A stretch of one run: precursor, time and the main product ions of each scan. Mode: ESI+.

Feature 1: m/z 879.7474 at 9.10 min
strong (>30%): 855.746 879.744
medium (5-30%): 599.500 735.569 771.646 791.619
weak (<5%): 573.488 577.517 597.489

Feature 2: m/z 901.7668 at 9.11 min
strong (>30%): 575.497 589.484 869.726 879.744 886.753
medium (5-30%): 277.216 549.494 587.472 591.498 599.504 601.519 613.484 615.504 851.719 855.749
weak (<5%): 597.481 735.579 791.620

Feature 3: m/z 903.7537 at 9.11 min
strong (>30%): 879.734 886.749 901.743 903.754
medium (5-30%): 575.504 589.483 599.508 601.519 613.484 855.748 868.741 869.720
weak (<5%): 587.474 591.504 597.479 603.531 851.724 866.749

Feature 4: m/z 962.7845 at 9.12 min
strong (>30%): 919.739
medium (5-30%): 917.726 927.746 962.776
weak (<5%): 601.513 882.757 903.755

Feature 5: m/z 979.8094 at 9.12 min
strong (>30%): 919.740 962.766 979.811
medium (5-30%): 601.516 917.720 927.742
weak (<5%): 882.768 903.765

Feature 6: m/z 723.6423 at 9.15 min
strong (>30%): 715.585 723.638
medium (5-30%): 59.062 710.630
weak (<5%): 411.348 437.361 549.489 577.521

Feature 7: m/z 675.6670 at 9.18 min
strong (>30%): 360.351 640.628 641.693 642.087 642.475 642.667
medium (5-30%): 281.284 638.592 641.916 642.301 642.882 658.640 675.666
weak (<5%): 359.347 642.123 642.909 671.581

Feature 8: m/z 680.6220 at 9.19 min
strong (>30%): 680.622
medium (5-30%): 640.630 678.457
weak (<5%): 281.283 360.352 607.391 645.643 662.671 663.455

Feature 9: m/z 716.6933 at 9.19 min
strong (>30%): 711.572
medium (5-30%): 59.062 343.223 680.622 716.693
weak (<5%): 412.350 437.360 438.365 578.530

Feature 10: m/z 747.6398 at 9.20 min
strong (>30%): 741.602
medium (5-30%): 519.440 736.644 747.640
weak (<5%): 59.062 439.380 575.509

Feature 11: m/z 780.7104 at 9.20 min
strong (>30%): 741.600
medium (5-30%): 736.648 747.640
weak (<5%): 439.378 519.439 577.515 640.622 681.625 745.621

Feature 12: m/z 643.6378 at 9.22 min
strong (>30%): 643.639
medium (5-30%): 367.337 371.360
weak (<5%): 162.136 371.199

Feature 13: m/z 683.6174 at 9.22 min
strong (>30%): 368.340 369.352 370.355 647.578 648.580
medium (5-30%): 279.232 367.336 638.617 643.636 673.590
weak (<5%): 135.116 161.132 243.210 280.235 358.337 359.296 371.356 647.467

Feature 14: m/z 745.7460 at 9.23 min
strong (>30%): 369.353 370.357 683.630
medium (5-30%): 88.112 367.337 368.340 647.574 648.583 745.746
weak (<5%): 161.132 638.612 643.642 647.466 673.592 683.536

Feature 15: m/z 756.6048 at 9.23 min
strong (>30%): 683.628 756.609
medium (5-30%): 355.251 368.340 369.352 370.356 647.576 648.578 696.578 745.626
weak (<5%): 337.242 367.334 373.259 643.636 687.549 687.573 745.546 745.726

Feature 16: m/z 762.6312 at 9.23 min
strong (>30%): 463.378 465.394 491.410 545.458 573.488 601.520 680.622 756.610
medium (5-30%): 355.254 370.353 467.412 517.427 519.440 547.473 575.503 683.629 696.589 745.635

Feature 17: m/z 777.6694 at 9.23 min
strong (>30%): 465.395 680.624 762.662
medium (5-30%): 463.378 467.408 491.411 517.428 519.441 545.454 573.489 601.519 745.644 756.610 777.667
weak (<5%): 59.062 489.395 547.467 575.507

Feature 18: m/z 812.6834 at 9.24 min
strong (>30%): 762.659 812.675
medium (5-30%): 463.381 465.394 491.410 517.423 519.441 545.460 573.490 601.513 680.616 777.597 777.670 795.651
weak (<5%): 515.411 595.467 599.505 623.501

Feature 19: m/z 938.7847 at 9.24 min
strong (>30%): 577.520 903.746 912.759 938.779
medium (5-30%): 575.503 601.519 603.534 613.479 615.499 621.489 812.671 862.746 877.727 895.737
weak (<5%): 589.482 599.508 617.517 623.504

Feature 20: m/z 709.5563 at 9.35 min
strong (>30%): 709.556
medium (5-30%): 341.210 369.351 370.356 674.598
weak (<5%): 161.133 305.249 367.338 368.341

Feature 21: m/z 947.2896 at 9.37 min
strong (>30%): 853.709 947.284
medium (5-30%): 709.556
weak (<5%): 59.062 597.484 793.584 793.628 944.735

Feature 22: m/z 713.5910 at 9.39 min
strong (>30%): 439.379 440.383 467.410 468.414 495.442 496.445
medium (5-30%): 523.474 524.476
weak (<5%): 183.174 211.205 552.510

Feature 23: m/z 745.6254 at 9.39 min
strong (>30%): 439.376 440.382 468.414 495.442 496.445 713.648 745.623
medium (5-30%): 467.412 523.469 524.476 713.574
weak (<5%): 183.173 552.510

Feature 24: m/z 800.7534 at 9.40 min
strong (>30%): 788.678 793.635
medium (5-30%): 782.735 800.744
weak (<5%): 264.268 489.395 491.412 493.421 502.499 599.508 601.521 718.609 771.650

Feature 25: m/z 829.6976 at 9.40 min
strong (>30%): 782.739 788.678 793.634 829.705
medium (5-30%): 59.062 264.267 502.504 601.523 718.602 800.685 800.747 824.677 824.731 824.765
weak (<5%): 493.432 520.512 525.395 800.643

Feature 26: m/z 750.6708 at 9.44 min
strong (>30%): 439.382 493.428 521.459 549.491 738.664 750.668
medium (5-30%): 465.397 467.411 495.443 577.518
weak (<5%): 88.113 183.174 265.254 451.375 477.398

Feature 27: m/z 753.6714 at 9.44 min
strong (>30%): 439.380 521.460 549.491 738.666 750.560 750.663 753.674
medium (5-30%): 59.063 451.380 465.395 467.416 477.400 479.410 493.428 495.443 563.501 577.518
weak (<5%): 491.413

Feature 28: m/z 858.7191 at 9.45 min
strong (>30%): 819.650
medium (5-30%): 549.487 814.693 858.725
weak (<5%): 517.426 519.442 547.474 575.504 597.490 599.505 841.698

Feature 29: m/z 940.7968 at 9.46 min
strong (>30%): 577.520 591.501 617.517 890.773 905.761 940.789
medium (5-30%): 575.504 593.516 595.474 597.491 603.537 621.484 623.498 873.747 888.769
weak (<5%): 285.222 864.728 923.762

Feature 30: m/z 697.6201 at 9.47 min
strong (>30%): 369.352
medium (5-30%): 59.063 271.227 639.574 656.600 697.621
weak (<5%): 147.117 161.132 257.229 259.239 368.193 439.385 582.564 591.379 656.446

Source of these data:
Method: QTOF positive mode
Run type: pooled QC
Dataset: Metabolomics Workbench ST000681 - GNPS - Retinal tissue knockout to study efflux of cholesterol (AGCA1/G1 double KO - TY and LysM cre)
